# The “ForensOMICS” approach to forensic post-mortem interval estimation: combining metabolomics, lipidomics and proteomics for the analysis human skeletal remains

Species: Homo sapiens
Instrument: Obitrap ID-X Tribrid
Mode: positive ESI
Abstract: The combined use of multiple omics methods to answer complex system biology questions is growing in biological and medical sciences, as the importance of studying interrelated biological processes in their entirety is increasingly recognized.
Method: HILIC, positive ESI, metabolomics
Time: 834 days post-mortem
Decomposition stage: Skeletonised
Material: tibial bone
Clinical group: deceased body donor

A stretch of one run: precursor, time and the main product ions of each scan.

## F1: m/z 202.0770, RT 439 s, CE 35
202.0768:100
86.0959:12
72.0803:5
102.0908:5
65.0984:4
192.7854:3
131.0271:3

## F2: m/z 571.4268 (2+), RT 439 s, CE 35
173.4617:100
133.0851:49
361.9334:19
178.6849:18
932.5199:17
163.7062:17
607.5333:17
203.4968:17
465.3588:17
538.2020:17
199.1253:16
383.2641:16
169.0307:15
177.1116:14

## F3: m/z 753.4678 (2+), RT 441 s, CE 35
173.4581:100
133.0853:46
173.4705:26
177.1111:22
1077.9122:14
1213.4174:14
173.4805:13
809.7259:13
173.4469:13
208.5574:12
265.5751:12
227.5395:12
173.4367:12
212.4022:10

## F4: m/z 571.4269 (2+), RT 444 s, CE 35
133.0852:100
173.4575:96
177.1113:44
794.1061:36
501.3786:29
482.4883:29
376.1886:29
166.5722:29
643.4493:28
443.5842:28
459.3974:27
505.8918:27
391.9980:26
257.9956:25

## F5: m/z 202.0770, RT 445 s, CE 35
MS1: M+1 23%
202.0768:100
114.9558:4
104.0686:3
147.9901:3

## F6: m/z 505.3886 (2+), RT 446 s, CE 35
173.4627:100
133.0853:30
173.4535:19
177.1112:17
964.7789:12
923.3951:11
197.7142:11
960.2871:10
402.9339:10
183.5679:9
460.2814:9
214.2949:8
191.4366:8
216.3433:8

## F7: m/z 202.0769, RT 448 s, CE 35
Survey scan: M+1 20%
202.0768:100
114.9556:6
102.0908:5
101.9606:4
131.9432:3
170.9330:3
162.0309:3
68.9338:3

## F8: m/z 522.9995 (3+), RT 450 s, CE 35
173.4593:100
133.0852:28
177.1115:26
221.1374:25
1363.3923:17
1282.4897:17
770.1633:15
199.1243:14
962.0456:14
274.0364:13
291.7147:13
209.4911:13
149.4413:12
176.1354:12

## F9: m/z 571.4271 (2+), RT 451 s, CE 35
133.0851:100
177.1114:59
147.3564:45
147.3663:38
173.4630:36
621.4850:31
948.7842:30
658.4815:29
147.3464:27
147.3750:26
652.3284:25
288.9759:25
147.3274:25
147.3366:25

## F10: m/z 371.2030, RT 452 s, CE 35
371.2032:100
70.0647:55
98.0594:52
89.0592:26
126.0542:18
304.9534:18
111.0241:18
208.8170:18
247.9984:16
247.8656:16
181.0461:16
170.0544:14

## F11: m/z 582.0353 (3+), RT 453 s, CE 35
147.3601:100
147.3689:98
147.3502:87
173.4638:84
147.3765:84
282.2762:75
177.1118:72
147.3340:70
147.3425:69
694.9407:62
1447.7721:61
1043.9816:60
173.4566:59
221.1376:57

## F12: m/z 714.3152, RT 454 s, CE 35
136.0760:100
89.0596:53
133.0862:40
533.2451:37
223.1090:36
565.4680:32
470.7223:31
488.8607:30
97.1181:30
476.3952:28
587.9174:27
136.0418:27
646.1736:27
205.0970:25

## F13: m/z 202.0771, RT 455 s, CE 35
202.0768:100
86.0959:5
102.0906:4
104.9367:3
169.8571:3

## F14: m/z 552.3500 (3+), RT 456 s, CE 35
173.4606:100
535.4535:27
1018.2126:27
177.1114:26
1203.0437:25
890.9169:25
1191.2921:25
1389.6036:24
317.5126:24
1220.3381:24
418.9849:22
291.3395:22
306.2783:22
1511.2010:22

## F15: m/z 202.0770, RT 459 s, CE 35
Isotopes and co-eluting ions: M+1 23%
202.0768:100
114.9555:5
92.1165:3
61.0530:3
91.8656:3
128.0363:3

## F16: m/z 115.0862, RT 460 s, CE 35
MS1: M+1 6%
70.0647:100
115.0860:6

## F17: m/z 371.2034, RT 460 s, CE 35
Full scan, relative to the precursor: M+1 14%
328.7991:100
94.0692:95
371.2030:89
185.8758:84
150.0930:79

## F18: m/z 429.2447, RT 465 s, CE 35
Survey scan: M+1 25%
296.1230:100
70.0647:94
367.1608:73
186.1225:32
268.1277:18
339.1642:13
136.9354:10
73.9198:9
179.9886:9

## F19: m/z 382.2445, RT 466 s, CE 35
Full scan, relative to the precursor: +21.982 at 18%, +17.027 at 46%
129.1015:100
70.0647:89
155.0807:88
127.0859:57
364.1136:32
382.2459:32
280.8876:31
72.0804:31
251.0794:26
110.8660:26

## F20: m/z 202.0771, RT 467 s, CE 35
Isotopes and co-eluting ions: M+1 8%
202.0768:100
173.4597:8
147.3611:6
147.3710:6
147.3530:5
147.3435:4
64.5245:4
65.4314:3
145.3275:3
92.7271:3
80.1739:3
83.4206:3
73.3989:3
147.3343:3

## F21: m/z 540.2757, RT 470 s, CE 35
133.0854:100
452.2135:82
177.1112:70
445.8327:68
144.0257:62
177.8750:62
194.9436:59
89.0594:58
270.1072:57
92.9331:57
247.0444:56
395.4160:55
470.3896:52
172.8054:52

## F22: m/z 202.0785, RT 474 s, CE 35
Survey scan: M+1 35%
202.0768:100
102.0909:4
139.0017:3
125.9362:3
184.8524:3
131.8904:3

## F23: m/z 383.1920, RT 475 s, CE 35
131.0808:100
70.0648:74
183.0753:65
256.1418:59
199.2555:58
161.9565:57
334.7215:56
279.7496:49

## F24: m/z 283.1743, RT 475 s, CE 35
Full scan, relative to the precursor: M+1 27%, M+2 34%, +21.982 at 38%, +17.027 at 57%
70.0647:100
241.1287:56
112.0865:52
115.0860:47
185.1027:43
143.0809:38
227.1016:36
111.9548:31
145.1447:29
173.9402:28
79.0123:27

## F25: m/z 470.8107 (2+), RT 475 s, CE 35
173.4606:100
489.8040:49
171.0755:24
363.7885:23
401.3742:21
284.1590:21
297.5721:21
804.3375:19
397.7985:19
625.4354:18
566.5247:18
281.0123:18
195.5331:17
141.7874:17

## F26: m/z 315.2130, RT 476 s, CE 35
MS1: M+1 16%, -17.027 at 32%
315.2127:100
70.0647:65
115.0859:41
127.0860:34
114.0909:29
98.9352:22
213.7647:22
59.9281:20
200.8345:20
286.0560:19
202.1441:18

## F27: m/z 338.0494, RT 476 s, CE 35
240.1007:100
317.3195:99
191.2373:86
178.8596:86
233.8992:82
145.8656:82

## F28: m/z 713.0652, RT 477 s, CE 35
285.0481:100
283.0509:38
287.0455:37
179.0411:33
340.0491:27
177.0443:21
338.0512:20
177.0364:8
289.0401:8
133.0864:8
179.0335:8
203.9084:7
95.0995:7
319.2061:7

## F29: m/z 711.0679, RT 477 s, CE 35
285.0481:100
283.0511:77
177.0439:56
89.0598:43
338.0504:28
287.0437:24
179.0401:21
133.0860:21
310.8306:14
90.9692:14
217.7681:13
95.9670:12
90.0050:12

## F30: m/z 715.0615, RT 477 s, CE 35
287.0450:100
285.0481:81
340.0493:35
177.0434:32
338.0512:25
179.0401:24
289.0419:18
283.0506:18
181.0375:18
342.0449:16
89.0597:16
129.0026:14
296.7337:14
171.1787:14

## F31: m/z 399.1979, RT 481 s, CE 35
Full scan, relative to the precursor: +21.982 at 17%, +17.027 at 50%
70.0648:100
226.1172:31
364.1622:23
344.6560:21
240.9338:18

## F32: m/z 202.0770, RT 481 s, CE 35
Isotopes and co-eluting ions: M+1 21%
202.0767:100
96.9136:3
136.9516:3
76.0867:3
107.8445:3
92.0601:3

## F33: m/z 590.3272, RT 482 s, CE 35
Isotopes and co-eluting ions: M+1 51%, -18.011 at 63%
590.3254:100
171.0757:63
446.2030:52
120.0802:44
448.1013:40
582.7026:40
551.8389:40
375.9973:38
342.3214:35
247.2595:33
183.2095:31

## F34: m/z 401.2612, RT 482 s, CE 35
89.0592:100
133.0853:60
195.7743:55
331.1473:49
307.0186:48
124.0388:44
89.0546:40

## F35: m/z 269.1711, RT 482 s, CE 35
269.1710:100
193.0966:32
210.1229:27
70.0646:23
141.0653:22
98.9133:18
192.1135:15

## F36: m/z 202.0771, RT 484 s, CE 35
202.0769:100
102.0911:3
114.0442:3
97.8751:3
187.9375:3

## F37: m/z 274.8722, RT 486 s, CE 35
122.9239:100
173.4568:32
173.4663:17
64.4882:6
92.6014:6
136.4505:6
97.3692:5
78.4616:5
215.6548:5
145.8082:5
62.8074:5
142.9163:5
100.4325:5

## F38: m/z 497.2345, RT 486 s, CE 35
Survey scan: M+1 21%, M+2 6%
497.2342:100
98.8683:4
277.3018:4
232.8554:4
112.0568:4

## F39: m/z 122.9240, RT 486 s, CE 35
81.0442:100
95.0597:40
50.9060:18
76.0466:17

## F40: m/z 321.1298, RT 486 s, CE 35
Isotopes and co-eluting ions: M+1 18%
321.1299:100
248.0946:21
125.9605:21
294.1809:19
71.0995:15

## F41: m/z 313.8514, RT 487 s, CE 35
70.0647:100
122.9237:99
130.0932:78
86.8677:76
70.9542:73
271.1442:70
143.8544:70
118.0994:67
64.9873:63

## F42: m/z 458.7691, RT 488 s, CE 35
122.9239:100
206.8850:48
290.8465:6
345.8323:5
91.9686:4
415.1350:4
337.3840:4

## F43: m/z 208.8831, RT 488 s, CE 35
173.4634:100
124.9221:84
179.7656:54
189.3656:43
53.4135:42
126.7898:42
52.3546:41
119.5246:40
116.5914:39
79.3783:39
72.4982:37
82.3531:37

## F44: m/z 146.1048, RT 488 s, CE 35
87.0629:100
86.0596:56
60.0553:15
129.0846:14
61.0586:4
61.0523:4
129.0782:3
146.1048:3
112.0579:2

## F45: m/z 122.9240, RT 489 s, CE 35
73.9663:100
58.6532:94
65.3809:94
57.0150:90
83.6000:87
60.2484:84
91.3735:75

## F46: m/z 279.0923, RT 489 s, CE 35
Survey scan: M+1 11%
220.0596:100
127.0376:41
229.1258:39
123.1212:37
122.9628:37
84.9769:37
112.8951:36

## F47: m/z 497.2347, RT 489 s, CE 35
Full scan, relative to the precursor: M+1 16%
497.2346:100
360.3651:5
344.3781:5
365.0298:4
428.2749:4
146.0893:4
130.9033:4
207.7620:4
70.0002:3

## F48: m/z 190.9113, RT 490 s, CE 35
173.4572:100
122.9240:76
72.0505:52
163.5999:52
60.2055:45
185.2238:44
143.4055:44
90.7128:44
66.1253:44
56.3109:41
61.7309:41
72.5689:41
55.1523:40

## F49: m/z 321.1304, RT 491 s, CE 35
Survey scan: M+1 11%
321.1302:100
122.9238:13
157.2012:12
67.9780:12

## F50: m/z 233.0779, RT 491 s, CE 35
184.0947:100
217.7825:95
174.9402:94
98.8775:92
175.9421:90
204.9992:85

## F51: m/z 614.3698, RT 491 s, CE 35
614.3700:100
89.0591:47
525.2657:38
445.7016:38
133.0853:35
84.9725:34
445.0031:33
92.1119:31
447.3905:30

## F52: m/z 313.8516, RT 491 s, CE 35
159.1243:100
192.1537:100
122.9240:97
119.0081:89
58.0077:88
246.7450:85
82.9764:79

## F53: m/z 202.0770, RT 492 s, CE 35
202.0768:100
86.0958:14
61.0269:3
84.1122:3
147.1143:3
67.8940:3

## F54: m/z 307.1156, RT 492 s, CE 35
113.8691:100
307.1150:87
120.0802:67
255.8801:62

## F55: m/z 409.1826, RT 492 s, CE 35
409.1826:100
348.7543:8
267.8668:8
152.8106:7
144.1706:7
188.8672:7

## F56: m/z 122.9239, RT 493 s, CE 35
66.5388:100
94.4761:99
78.5771:95
83.3298:90
66.5947:89
118.8437:89
85.4903:88
83.3809:80
91.5783:76
104.7628:76
54.3834:75
69.9678:75

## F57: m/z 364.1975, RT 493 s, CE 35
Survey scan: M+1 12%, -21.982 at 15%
364.1970:100
120.0803:36
166.0855:28
112.0750:27
305.1491:22
217.1286:21
100.0752:15
351.8564:13
129.8857:12
62.9237:11

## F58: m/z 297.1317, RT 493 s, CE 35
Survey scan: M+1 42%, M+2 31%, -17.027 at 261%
173.4590:100
147.3596:77
147.3500:70
147.3682:62
147.3785:52
162.5831:48
207.4877:44
149.2796:42
207.6785:42
218.6261:42
114.6649:41
200.9201:40
83.1557:38
258.2851:38

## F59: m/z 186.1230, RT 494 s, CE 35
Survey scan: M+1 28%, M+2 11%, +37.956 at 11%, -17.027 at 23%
70.0647:100
141.1017:12
128.0701:10
82.0646:9
57.0696:6
169.0957:4
85.1006:3
71.0853:3
127.0899:3
118.9828:3
55.0539:3
186.1233:2

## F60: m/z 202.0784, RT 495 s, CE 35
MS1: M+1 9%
202.0768:100
57.0840:3
76.0388:3

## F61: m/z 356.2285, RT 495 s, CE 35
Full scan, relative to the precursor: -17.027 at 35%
173.4610:100
147.3617:87
147.3814:79
147.3522:76
147.3714:76
70.0647:61
258.4425:60
88.3323:56
70.2995:56
163.0856:54
147.4166:54
100.5639:52
139.4602:52
170.3468:49

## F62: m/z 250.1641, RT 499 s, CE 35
250.1640:100
58.0647:24
83.1200:21
54.9399:20
59.0489:18
63.9877:18
60.9392:18

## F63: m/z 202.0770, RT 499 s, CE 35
144.1012:100
202.0768:13
58.0648:4
84.0803:4

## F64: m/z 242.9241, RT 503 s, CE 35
220.9867:100
70.0647:87
224.8543:84
67.8891:82
209.0040:81
64.0713:77
226.8680:76

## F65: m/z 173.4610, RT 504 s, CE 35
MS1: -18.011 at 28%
173.4636:100
147.3533:77
147.3632:74
147.3830:63
147.3734:62
154.8645:52
147.3434:52
117.0027:52
108.7829:50
52.1621:49
70.7838:47
90.1729:47
90.1695:44
83.3558:44

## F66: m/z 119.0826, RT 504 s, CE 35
59.0681:100
58.0648:69
60.0759:68
59.0726:37

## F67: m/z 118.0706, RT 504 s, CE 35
58.0648:100
59.0726:42

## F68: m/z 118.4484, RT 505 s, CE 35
58.0648:100
59.0726:62

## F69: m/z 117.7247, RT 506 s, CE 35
58.0648:100
59.0726:59
72.0803:2

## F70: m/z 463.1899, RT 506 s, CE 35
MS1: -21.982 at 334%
463.1899:100
361.1465:6
445.1799:4
265.1260:3
322.1485:3
437.0655:2
400.4279:2
223.8568:2

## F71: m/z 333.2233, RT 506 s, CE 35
216.1448:100
118.0856:68
270.1217:13
316.0066:12
171.1235:12

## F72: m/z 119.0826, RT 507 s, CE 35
59.0681:100
58.0648:67
60.0759:60
59.0726:49

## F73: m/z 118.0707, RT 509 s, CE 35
58.0648:100
59.0726:57

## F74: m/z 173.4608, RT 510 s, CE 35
173.4584:100
147.3596:99
147.3498:83
147.3685:63
167.0655:48
90.3774:46
72.3107:45
115.6619:45
54.1694:45
72.7906:44
80.6003:43
97.8572:41

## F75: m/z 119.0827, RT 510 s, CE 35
59.0681:100
60.0760:91
58.0648:79
59.0726:49
65.9433:9
83.9163:9
63.9807:8

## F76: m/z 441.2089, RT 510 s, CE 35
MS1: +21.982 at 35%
296.1228:100
70.0648:93
188.1019:66
304.1043:62
74.9651:61
291.3373:57
136.8502:51
394.8459:50
372.6659:48

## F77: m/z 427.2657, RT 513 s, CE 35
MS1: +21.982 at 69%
70.0648:100
210.2587:77
96.9782:75
418.6907:74
112.1206:64

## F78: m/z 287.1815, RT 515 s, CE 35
287.1814:100
252.1445:35
72.0804:26
114.1017:21
266.0451:13
212.0506:12

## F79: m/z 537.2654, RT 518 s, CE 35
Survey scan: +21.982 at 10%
282.2777:100
296.1229:76
519.2559:56
242.1490:54
181.0599:51
466.1917:50
339.2021:49
537.2626:49
133.0850:39
448.1796:35
215.1139:34
72.0966:34
268.1278:34
178.1078:33

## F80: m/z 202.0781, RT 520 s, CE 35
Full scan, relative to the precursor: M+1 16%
202.0769:100
144.1010:7
72.0315:3
166.8818:3
136.0603:3
189.0234:3
59.8981:3
58.0608:3

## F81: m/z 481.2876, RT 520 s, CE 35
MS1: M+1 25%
481.2877:100
211.1540:13
455.5379:10
70.0648:10
126.0545:9
302.8618:9
151.0130:9
289.7728:8
115.1374:7
149.9235:7
297.2295:7
81.9441:7
293.8719:7

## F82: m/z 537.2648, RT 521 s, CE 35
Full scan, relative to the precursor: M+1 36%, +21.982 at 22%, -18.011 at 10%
339.2022:100
89.0592:85
519.2538:70
296.1241:68
242.1491:59
282.2789:56
537.2642:53
343.3024:53
110.8527:50
397.8398:45
180.0403:45
417.2939:44
139.9141:43
205.1913:38

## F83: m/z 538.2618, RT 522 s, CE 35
89.0592:100
296.1225:54
311.0771:54
471.8842:52
521.2276:52
337.9147:49
422.8422:46
98.0596:44
157.0468:42

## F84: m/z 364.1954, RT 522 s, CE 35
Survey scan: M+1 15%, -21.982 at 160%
364.1951:100
97.9017:8
319.1743:7
170.8093:7
115.1484:7
76.8912:7
288.8813:6
76.9945:6
306.9718:6
75.9069:6

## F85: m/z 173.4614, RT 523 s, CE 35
173.4601:100
58.0777:55
69.8370:50
54.8174:45
114.3581:45
111.6003:43
75.8248:41
160.5487:41
80.4258:40
96.5307:40
74.6347:39

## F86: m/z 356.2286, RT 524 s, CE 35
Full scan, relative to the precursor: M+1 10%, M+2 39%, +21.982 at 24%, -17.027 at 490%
356.2285:100
160.1438:42
98.0595:31
126.0544:28
169.0962:19
338.2175:18
86.0957:17
90.9760:17
197.0914:14
143.1175:14
234.1507:13
285.6953:12

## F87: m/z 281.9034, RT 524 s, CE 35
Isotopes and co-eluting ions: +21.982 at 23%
90.9762:100
111.1178:56
159.1426:56
111.1231:52
165.9964:52
214.0756:51
106.0546:51
125.0158:50
128.8737:49
175.8887:48
103.0789:47
199.8875:43

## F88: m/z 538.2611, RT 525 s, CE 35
228.1334:100
89.0592:97
296.1226:83
243.1441:70
239.1011:60
126.0544:57
393.1772:50
141.1017:45
98.0596:44
131.0806:43
254.1131:42
169.0968:38
145.1781:37
374.1530:35

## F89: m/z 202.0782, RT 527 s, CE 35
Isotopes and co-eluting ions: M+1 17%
202.0769:100
170.9834:3
128.9176:3
62.0923:3
192.1690:3
77.9277:3

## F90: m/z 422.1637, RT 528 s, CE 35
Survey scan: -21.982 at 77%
422.1642:100
392.1527:16
404.1528:13
325.8730:11
237.7475:10
135.9944:9
221.9008:9
256.0074:9
140.1506:8
119.9109:8
131.1100:8

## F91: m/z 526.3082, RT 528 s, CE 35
526.3069:100
327.1993:13
197.1284:13
85.9770:9
174.1222:9
183.0851:8
156.9491:8
86.0990:8
473.7588:8
148.1945:7
143.1900:7
